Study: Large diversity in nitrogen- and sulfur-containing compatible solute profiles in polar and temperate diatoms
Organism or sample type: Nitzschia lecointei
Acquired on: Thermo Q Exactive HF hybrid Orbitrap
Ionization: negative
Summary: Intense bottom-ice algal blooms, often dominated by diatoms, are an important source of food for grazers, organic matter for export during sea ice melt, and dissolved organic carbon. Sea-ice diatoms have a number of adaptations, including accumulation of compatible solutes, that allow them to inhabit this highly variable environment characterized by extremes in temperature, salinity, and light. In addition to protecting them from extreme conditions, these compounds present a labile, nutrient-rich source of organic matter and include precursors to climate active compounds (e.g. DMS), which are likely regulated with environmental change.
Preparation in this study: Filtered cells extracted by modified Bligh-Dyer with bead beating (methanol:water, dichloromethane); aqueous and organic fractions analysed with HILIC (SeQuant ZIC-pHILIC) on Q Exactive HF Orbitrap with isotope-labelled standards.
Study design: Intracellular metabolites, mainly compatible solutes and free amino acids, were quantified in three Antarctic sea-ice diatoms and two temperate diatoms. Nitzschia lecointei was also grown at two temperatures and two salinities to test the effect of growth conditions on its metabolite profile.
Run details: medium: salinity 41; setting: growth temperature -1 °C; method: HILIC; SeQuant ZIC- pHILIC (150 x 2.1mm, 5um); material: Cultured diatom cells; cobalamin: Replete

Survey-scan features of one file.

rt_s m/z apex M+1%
218 83.024 1.0e6 -
222 61.996 1.0e6 -
222 248.894 7.5e5 -
223 209.949 3.9e6 -
223 146.965 1.8e6 -
224 114.935 7.5e5 -
228 61.987 1.3e8 0
229 83.024 2.2e6 -
230 109.040 1.3e6 -
230 82.040 1.1e6 -
230 106.040 1.3e7 -
230 91.029 1.3e6 -
230 145.051 7.7e5 -
232 71.013 8.1e5 -
237 60.983 1.2e6 -
238 61.001 9.8e5 -
242 61.000 1.2e6 -
243 106.040 1.1e7 -
243 107.035 2.0e6 -
243 132.056 1.4e6 -
243 120.056 1.1e6 -
243 91.029 9.8e5 -
248 179.087 3.0e6 9
250 62.996 7.1e6 -
250 60.983 1.1e6 -
253 106.040 3.8e6 4
254 60.983 1.1e6 -
260 60.967 1.1e6 -
262 106.040 8.1e6 -
262 107.035 1.6e6 -
262 132.056 1.1e6 -
263 61.002 7.9e5 -
265 109.040 7.5e5 -
268 61.002 8.0e5 -
270 60.983 1.1e6 -
270 89.023 8.4e5 -
271 61.000 1.2e6 -
273 106.040 6.6e6 5
273 107.035 1.2e6 -
273 65.013 9.1e5 -
273 109.040 8.7e5 -
273 91.029 8.4e5 -
273 132.056 7.4e5 -
277 60.983 1.2e6 -
280 60.983 9.6e5 -
283 60.984 1.1e6 -
286 106.040 1.0e7 -
286 83.024 2.3e6 -
286 107.035 1.9e6 -
286 109.040 1.4e6 -
286 91.029 1.3e6 -
286 82.040 1.2e6 -
286 132.056 8.9e5 -
286 92.024 7.5e5 -
287 61.987 5.5e6 -
287 116.927 1.1e6 -
290 61.001 1.2e6 -
293 106.040 7.7e6 6
293 91.029 1.1e6 -
293 109.040 1.0e6 -
293 132.056 8.2e5 -
297 61.001 1.0e6 -
297 76.969 9.6e5 -
299 60.983 1.2e6 -
299 116.927 1.1e6 -
303 106.040 6.7e6 5
303 132.056 7.9e5 -
304 60.983 1.2e6 -
304 60.967 1.1e6 -
306 61.017 9.0e5 -
314 60.983 1.2e6 -
316 106.040 2.6e6 -
319 61.987 5.4e6 -
320 60.982 8.1e5 -
325 106.040 8.6e6 5
325 134.046 1.2e6 -
325 109.040 1.2e6 -
325 82.040 1.1e6 -
325 91.029 9.2e5 -
325 65.013 7.7e5 -
331 60.983 9.9e5 -
340 61.001 1.0e6 -
343 60.983 9.3e5 -
343 60.967 9.3e5 -
347 106.040 8.0e6 -
347 83.024 1.8e6 -
347 107.035 1.3e6 -
347 109.040 1.2e6 -
347 91.029 1.0e6 -
347 82.040 9.6e5 -
347 65.013 8.1e5 -
348 116.927 8.4e5 -
349 61.000 1.1e6 -
350 61.987 5.2e6 -
350 61.001 7.8e5 -
351 60.967 1.0e6 -
351 61.017 7.7e5 -
354 61.987 5.1e6 -
354 60.983 1.1e6 -
355 160.061 9.8e5 -
360 106.040 3.7e6 -
361 60.967 1.0e6 -
363 128.034 3.5e6 -
364 60.983 1.0e6 -
365 76.969 9.4e5 -
365 142.916 9.4e5 -
381 106.040 2.0e7 -
381 83.024 3.6e6 -
381 65.013 2.8e6 -
381 107.035 2.8e6 -
381 109.040 2.6e6 -
381 91.029 2.3e6 -
381 82.040 2.2e6 -
381 92.024 1.6e6 -
381 132.056 1.4e6 -
381 145.051 1.3e6 -
381 68.013 1.0e6 -
381 120.056 9.2e5 -
381 136.051 8.4e5 -
381 148.051 8.1e5 -
381 133.051 8.1e5 -
381 130.040 7.6e5 -
381 105.045 7.5e5 -
385 60.967 8.6e5 -
386 61.987 3.4e6 -
391 142.916 2.4e6 -
392 106.040 4.4e6 -
393 60.983 1.1e6 -
393 160.842 7.8e5 -
395 78.918 4.1e7 -
396 80.916 4.9e7 -
396 61.987 3.2e6 -
396 140.918 2.2e6 -
401 61.001 9.9e5 -
405 83.024 1.7e6 -
407 60.983 1.1e6 -
407 61.017 7.5e5 -
407 61.001 7.6e5 -
411 106.040 3.8e6 -
411 61.000 1.2e6 -
415 61.987 3.2e6 -
417 60.983 1.2e6 -
420 303.682 8.8e5 -
421 180.842 1.5e6 -
421 178.844 1.4e6 -
421 76.969 9.8e5 -
422 61.987 3.4e6 -
424 61.995 9.6e6 -
424 332.994 8.0e5 -
425 79.956 1.0e6 -
425 136.990 8.0e5 -
426 311.012 2.7e6 -
427 94.980 9.6e6 -
428 60.983 1.2e6 -
430 106.040 3.9e6 -
430 61.001 1.2e6 -
430 107.035 8.9e5 -
435 60.983 1.2e6 -
447 61.987 3.0e6 -
447 134.894 2.0e6 -
450 106.040 5.4e6 -
450 107.035 1.2e6 -
450 132.056 8.0e5 -
453 96.969 1.2e6 -
455 61.987 2.9e6 -
455 128.034 2.5e6 -
455 61.001 9.8e5 -
458 96.969 1.7e6 -
463 428.091 3.1e6 -
467 107.035 8.6e5 -
468 61.987 3.0e6 -
469 60.983 7.8e5 -
473 132.056 8.9e5 -
474 106.040 4.6e6 -
474 107.035 9.3e5 -
474 152.048 2.9e6 6
474 116.071 2.3e6 -
474 178.072 2.0e6 -
475 98.966 1.2e6 -
477 60.983 7.5e5 -
479 61.987 3.0e6 -
480 78.918 2.6e6 -
481 132.867 7.5e5 -
484 428.091 3.3e6 17
485 79.956 1.4e6 -
490 311.012 1.1e6 9
498 92.927 8.7e5 -
510 61.987 1.7e6 -
513 61.987 2.0e6 -
522 61.987 2.0e6 -
527 61.987 1.9e6 -
527 79.956 1.5e6 -
529 92.927 9.8e5 -
532 155.001 1.9e8 3
532 79.956 1.7e6 -
534 72.942 8.3e5 -
535 156.001 1.6e6 -
535 136.990 1.2e6 -
537 61.987 2.0e6 -
537 72.942 9.7e5 -
